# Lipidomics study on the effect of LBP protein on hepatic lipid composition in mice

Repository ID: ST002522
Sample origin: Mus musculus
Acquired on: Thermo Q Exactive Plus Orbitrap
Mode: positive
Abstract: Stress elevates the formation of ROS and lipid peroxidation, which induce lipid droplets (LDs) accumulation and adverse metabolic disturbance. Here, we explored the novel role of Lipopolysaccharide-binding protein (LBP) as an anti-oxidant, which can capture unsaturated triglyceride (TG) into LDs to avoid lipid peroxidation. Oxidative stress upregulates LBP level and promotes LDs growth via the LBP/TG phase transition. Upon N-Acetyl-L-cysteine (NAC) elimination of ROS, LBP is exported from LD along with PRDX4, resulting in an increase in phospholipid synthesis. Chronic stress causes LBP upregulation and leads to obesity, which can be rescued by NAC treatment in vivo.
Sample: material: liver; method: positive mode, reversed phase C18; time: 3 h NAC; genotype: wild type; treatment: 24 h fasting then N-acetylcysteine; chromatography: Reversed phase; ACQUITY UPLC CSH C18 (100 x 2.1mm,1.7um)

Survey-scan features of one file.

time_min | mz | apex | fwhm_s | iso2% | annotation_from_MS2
13.40 | 817.7133 | 4.4e7 | 6 | 15 |
13.51 | 829.7141 | 7.7e7 | 6 | 15 |
13.55 | 525.4657 | 2.3e7 | 10 | 7 | C36H61O2+
13.57 | 269.2258 | 3.4e9 | 8 | 2 |
13.57 | 213.1634 | 4.0e7 | 8 | - | C16H21+
13.57 | 201.1635 | 2.4e7 | 8 | - |
13.57 | 793.6846 | 1.4e7 | 8 | - |
13.57 | 227.1789 | 1.3e7 | 8 | - | C17H23+
13.60 | 672.6260 | 4.9e7 | 6 | 11 |
13.63 | 650.6441 | 3.9e7 | 7 | 10 |
13.67 | 624.6283 | 2.0e7 | 6 | 10 | Cer 40:0;O2, C40H81NO3 [M+H]+
13.67 | 646.6103 | 1.5e7 | 6 | - |
13.73 | 684.6256 | 1.5e7 | 5 | - |
13.75 | 662.6439 | 2.3e7 | 6 | 11 | Cer 43:2;O2, C43H83NO3 [M+H]+
13.77 | 814.6691 | 4.8e7 | 6 | 16 |
13.77 | 668.6545 | 1.6e7 | 5 | 11 | C42H85NO4 [M+H]+
13.81 | 636.6285 | 4.1e8 | 6 | 11 | Cer 41:1;O2, C41H81NO3 [M+H]+
13.81 | 618.6177 | 1.6e8 | 6 | 10 | C41H80NO2+
13.81 | 658.6099 | 5.8e7 | 9 | 9 |
13.81 | 737.7484 | 2.5e7 | 6 | 14 |
13.81 | 1294.2304 | 2.0e7 | 6 | 39 |
13.81 | 723.7329 | 1.7e7 | 6 | 17 |
13.81 | 1272.2489 | 1.3e7 | 5 | 46 |
13.99 | 647.5576 | 4.8e7 | 8 | 10 |
13.99 | 642.6024 | 2.2e7 | 7 | 9 | DG 36:0, C39H76O5 [M+NH4]+
14.12 | 269.2258 | 1.6e8 | 7 | 2 |
14.14 | 650.6440 | 2.9e7 | 7 | 11 |
14.17 | 638.6439 | 1.9e7 | 6 | 10 |
14.31 | 650.6437 | 7.0e8 | 7 | 11 | Cer 42:1;O2, C42H83NO3 [M+H]+
14.31 | 632.6331 | 2.7e8 | 7 | 11 | C42H82NO2+
14.31 | 672.6254 | 3.5e7 | 11 | 12 |
14.31 | 751.7635 | 3.5e7 | 7 | 14 |
14.31 | 1300.2790 | 3.3e7 | 7 | 46 |
14.31 | 737.7481 | 2.1e7 | 7 | 14 |
14.31 | 812.6528 | 2.0e7 | 7 | 17 |
14.33 | 1322.2609 | 2.7e7 | 7 | 44 |
14.51 | 840.6845 | 1.3e8 | 9 | 20 |
14.52 | 812.6538 | 1.6e9 | 6 | 18 |
14.52 | 795.6277 | 4.6e8 | 6 | 18 |
14.52 | 817.6079 | 1.1e8 | 9 | 18 |
14.52 | 203.1603 | 1.8e7 | 6 | - |
14.52 | 833.5827 | 1.7e7 | 9 | 22 |
14.52 | 855.6823 | 1.6e7 | 7 | 20 |
14.52 | 839.6646 | 1.6e7 | 9 | - |
14.60 | 664.6600 | 1.7e7 | 5 | - | Cer 43:1;O2, C43H85NO3 [M+H]+
14.63 | 652.6597 | 2.7e7 | 6 | 11 | Cer 42:0;O2, C42H85NO3 [M+H]+
14.65 | 269.2258 | 1.3e9 | 6 | 2 |
14.65 | 213.1634 | 1.4e7 | 6 | - | C16H21+
14.65 | 674.6415 | 1.3e7 | 5 | - |
14.77 | 664.6596 | 5.4e7 | 5 | 11 | Cer 43:1;O2, C43H85NO3 [M+H]+
14.77 | 1515.0036 | 3.2e7 | 9 | 47 |
14.77 | 646.6492 | 1.8e7 | 5 | 11 |
14.95 | 369.3507 | 2.9e7 | 7 | 4 | C27H45+
14.95 | 680.5974 | 1.7e7 | 7 | 13 |
14.98 | 1491.0033 | 1.8e7 | 8 | 45 |
15.00 | 1440.9886 | 2.1e7 | 8 | 39 |
15.09 | 1467.0020 | 3.0e8 | 16 | 44 |
15.09 | 599.5023 | 1.7e8 | 14 | - |
15.09 | 1449.9771 | 7.8e7 | 16 | 44 |
15.11 | 992.7689 | 2.1e7 | 7 | 26 | TG 62:14, C65H98O6 [M+NH4]+
15.11 | 1471.9530 | 1.5e7 | 24 | - |
15.11 | 1496.0354 | 1.3e7 | 16 | 16 |
15.15 | 942.7522 | 2.4e7 | 5 | - |
15.20 | 1493.0170 | 1.6e7 | 18 | - |
15.24 | 816.7056 | 2.3e7 | 7 | 22 |
15.33 | 918.7524 | 4.6e7 | 15 | - |
15.35 | 968.7683 | 6.6e7 | 7 | 25 |
15.35 | 996.7991 | 1.6e7 | 5 | 26 | C65H106NO6+
15.44 | 892.7370 | 2.7e7 | 10 | - | TG 54:8, C57H94O6 [M+NH4]+
15.46 | 601.5180 | 3.6e7 | 15 | - |
15.48 | 1469.0167 | 1.5e8 | 16 | 39 |
15.48 | 1451.9915 | 4.0e7 | 15 | 39 |
15.52 | 627.5344 | 1.3e7 | 15 | 11 |
15.54 | 944.7679 | 2.5e8 | 7 | 25 | C59H103NNaO6+
15.54 | 1495.0337 | 5.1e7 | 16 | 49 |
15.54 | 972.7991 | 3.1e7 | 9 | 25 |
15.56 | 894.7524 | 1.8e8 | 9 | - |
15.60 | 880.7158 | 1.3e8 | 5 | 21 |
15.60 | 968.7686 | 5.2e7 | 5 | - | TG 60:12, C63H98O6 [M+NH4]+
15.60 | 863.6899 | 2.6e7 | 5 | 26 |
15.60 | 908.7468 | 2.1e7 | 5 | 22 |
15.60 | 994.7846 | 1.6e7 | 6 | - | C65H104NO6+
15.65 | 868.7375 | 6.6e7 | 7 | 25 |
15.67 | 842.7218 | 2.4e7 | 8 | - | TG 50:5, C53H92O6 [M+NH4]+
15.73 | 948.7976 | 5.3e7 | 6 | 23 |
15.73 | 792.7063 | 2.5e7 | 5 | 15 |
15.75 | 920.7682 | 3.7e8 | 6 | 23 | C57H103NNaO6+
15.75 | 818.7216 | 3.2e7 | 6 | 24 |
15.81 | 944.7674 | 1.6e8 | 5 | - | TG 58:10, C61H98O6 [M+NH4]+
15.81 | 844.7367 | 1.4e8 | 7 | 20 | TG 50:4, C53H94O6 [M+NH4]+
15.81 | 970.7836 | 6.3e7 | 5 | - | TG 60:11, C63H100O6 [M+NH4]+
15.83 | 1472.0371 | 3.9e7 | 14 | 14 |
15.85 | 269.2257 | 8.8e7 | 6 | 2 |
15.85 | 1498.0529 | 1.9e7 | 14 | 16 |
15.87 | 868.7377 | 2.3e7 | 5 | - | TG 52:6, C55H94O6 [M+NH4]+
15.89 | 896.7681 | 1.1e9 | 6 | 22 | C57H102NO6+
15.89 | 924.7983 | 8.9e7 | 6 | 24 | C59H106NO6+
15.89 | 980.8624 | 2.3e7 | 6 | 24 |
15.89 | 966.8468 | 1.9e7 | 6 | 28 |
15.89 | 901.7232 | 1.6e7 | 6 | 21 |
15.95 | 920.7680 | 7.7e8 | 6 | 26 |
15.95 | 1004.8623 | 1.3e7 | 6 | 28 |
15.96 | 946.7831 | 3.9e8 | 5 | 34 |
15.96 | 974.8136 | 2.7e7 | 6 | - |
15.96 | 925.7229 | 1.4e7 | 6 | - |
15.98 | 870.7525 | 4.7e8 | 6 | 20 |
16.04 | 858.7530 | 4.8e7 | 5 | 19 | TG 51:4, C54H96O6 [M+NH4]+
16.06 | 884.7685 | 2.7e7 | 6 | - |
16.11 | 949.8015 | 6.2e7 | 7 | - |
16.13 | 896.7684 | 1.1e9 | 5 | 22 |
16.13 | 922.7834 | 7.3e8 | 6 | 34 |
16.13 | 950.8118 | 7.3e7 | 7 | 26 | C61H108NO6+
16.13 | 966.8466 | 1.8e7 | 6 | - |
16.13 | 901.7236 | 1.8e7 | 6 | - |
16.13 | 980.8620 | 1.8e7 | 6 | - |
16.18 | 820.7373 | 1.3e8 | 5 | 16 | TG 48:2, C51H94O6 [M+NH4]+
16.20 | 846.7530 | 4.4e8 | 5 | 21 | TG 50:3, C53H96O6 [M+NH4]+
16.22 | 269.2257 | 1.1e8 | 8 | 2 |
16.24 | 872.7687 | 2.9e9 | 6 | 19 |
16.24 | 956.8617 | 3.6e7 | 10 | 26 |
16.24 | 972.7998 | 3.4e7 | 5 | - | TG 60:10, C63H102O6 [M+NH4]+
16.24 | 218.1889 | 3.4e7 | 6 | - |
16.24 | 877.7232 | 3.0e7 | 7 | 22 |
16.24 | 942.8468 | 2.9e7 | 10 | 22 |
16.24 | 218.4395 | 2.0e7 | 6 | - |
16.24 | 218.1956 | 1.8e7 | 6 | - |
16.24 | 855.7423 | 1.4e7 | 6 | - |
16.26 | 898.7833 | 1.5e9 | 6 | 26 | TG 54:5, C57H100O6 [M+NH4]+
16.26 | 575.5022 | 3.1e7 | 6 | - |
16.26 | 224.6924 | 1.7e7 | 6 | - |
16.28 | 982.8782 | 1.7e7 | 17 | - |
16.32 | 922.7834 | 5.1e8 | 5 | - |
16.32 | 896.7685 | 1.0e8 | 5 | - |
16.33 | 910.7834 | 1.6e7 | 6 | - | TG 55:6, C58H100O6 [M+NH4]+
16.36 | 800.7476 | 1.8e7 | 6 | 19 |
16.39 | 948.7991 | 2.1e8 | 10 | - |
16.39 | 860.7688 | 1.1e8 | 5 | 22 | TG 51:3, C54H98O6 [M+NH4]+
16.39 | 834.7532 | 2.9e7 | 5 | 17 | TG 49:2, C52H96O6 [M+NH4]+
16.42 | 950.8125 | 1.6e8 | 6 | - |
16.42 | 976.8294 | 2.0e7 | 11 | - | C63H106O6 [M+NH4]+
16.43 | 886.7842 | 1.3e8 | 5 | 21 | TG 53:4, C56H100O6 [M+NH4]+
16.43 | 912.7994 | 2.7e7 | 6 | - | TG 55:5, C58H102O6 [M+NH4]+
16.47 | 903.7392 | 1.9e7 | 6 | - | C57H100O6 [M+Na]+
16.51 | 924.7990 | 6.3e8 | 9 | 24 | TG 56:6, C59H102O6 [M+NH4]+
16.51 | 952.8263 | 5.2e7 | 10 | 23 |
16.51 | 929.7548 | 2.4e7 | 8 | 23 | C59H102NaO6+
16.51 | 829.7971 | 1.6e7 | 4 | - |
16.53 | 822.7530 | 1.3e8 | 4 | 18 | TG 48:1, C51H96O6 [M+NH4]+
16.53 | 796.7374 | 2.3e7 | 4 | - | TG 46:0, C49H94O6 [M+NH4]+
16.54 | 944.8619 | 2.5e7 | 12 | - |
16.56 | 874.7842 | 3.9e9 | 5 | 20 |
16.56 | 848.7686 | 6.8e8 | 7 | 19 | TG 50:2, C53H98O6 [M+NH4]+
16.56 | 575.5022 | 4.3e7 | 5 | - | C37H67O4+
16.56 | 218.6926 | 4.3e7 | 5 | - |
16.56 | 601.5185 | 4.3e7 | 5 | - | C39H69O4+
16.56 | 879.7394 | 3.3e7 | 8 | 20 |
16.56 | 218.9433 | 2.7e7 | 5 | - |
16.56 | 577.5182 | 2.6e7 | 5 | 10 | C37H69O4+
16.56 | 218.6995 | 2.5e7 | 5 | - |
16.56 | 800.7477 | 2.5e7 | 5 | - |
16.56 | 958.8774 | 2.4e7 | 16 | - |
16.56 | 1731.5344 | 2.0e7 | 5 | 75 |
16.56 | 218.9501 | 1.6e7 | 5 | - |
16.58 | 776.7478 | 2.6e7 | 7 | 12 |
16.60 | 900.7992 | 1.3e9 | 8 | 25 |
16.62 | 1066.8791 | 3.9e7 | 3 | 29 |
16.62 | 905.7541 | 2.0e7 | 10 | 22 |
16.62 | 970.8795 | 1.5e7 | 8 | - |
16.62 | 225.1964 | 1.4e7 | 8 | - |
16.64 | 930.8408 | 1.6e7 | 12 | - |
16.64 | 984.8946 | 1.5e7 | 9 | - |
16.66 | 950.8150 | 8.8e7 | 6 | - |
16.66 | 925.8026 | 7.0e7 | 6 | - |
16.66 | 976.8309 | 2.3e7 | 5 | - | C63H110NO6+
16.66 | 882.7889 | 1.3e7 | 6 | 19 |
16.68 | 959.8801 | 1.8e7 | 14 | - |
16.70 | 836.7688 | 2.9e7 | 5 | 20 | TG 49:1, C52H98O6 [M+NH4]+
16.74 | 888.7993 | 2.2e8 | 6 | 22 | TG 53:3, C56H102O6 [M+NH4]+
16.74 | 862.7843 | 9.7e7 | 6 | 19 | TG 51:2, C54H100O6 [M+NH4]+
16.74 | 369.3507 | 6.3e7 | 4 | - | C27H45+
16.74 | 914.8149 | 4.3e7 | 7 | - | TG 55:4, C58H104O6 [M+NH4]+
16.74 | 666.6179 | 3.3e7 | 4 | 13 | CE 18:2, C45H76O2 [M+NH4]+
16.75 | 952.8296 | 7.9e7 | 9 | - | TG 58:6, C61H106O6 [M+NH4]+
16.75 | 858.7896 | 1.5e7 | 6 | 24 |
16.79 | 908.8052 | 3.0e7 | 5 | - | C59H106NO5+
16.79 | 934.8198 | 1.8e7 | 6 | - |
16.79 | 882.7908 | 1.3e7 | 5 | - |
16.79 | 931.7702 | 1.3e7 | 5 | 27 |
16.79 | 1010.9102 | 1.3e7 | 5 | 27 |
16.81 | 926.8148 | 4.6e8 | 6 | 26 | C59H104O6 [M+NH4]+
16.85 | 850.7843 | 7.4e8 | 6 | 19 |
16.85 | 577.5178 | 5.7e7 | 6 | - |
16.85 | 960.8930 | 3.5e7 | 13 | - |
16.85 | 946.8774 | 2.9e7 | 12 | - |
16.85 | 881.7543 | 1.7e7 | 11 | - | C55H102O6 [M+Na]+
16.85 | 1709.5508 | 1.5e7 | 4 | 76 |
16.85 | 934.8760 | 1.5e7 | 6 | 17 |
16.85 | 219.2033 | 1.5e7 | 6 | - |
16.87 | 876.7999 | 2.1e9 | 6 | 21 | TG 52:2, C55H102O6 [M+NH4]+
16.87 | 824.7688 | 1.4e8 | 6 | 16 |
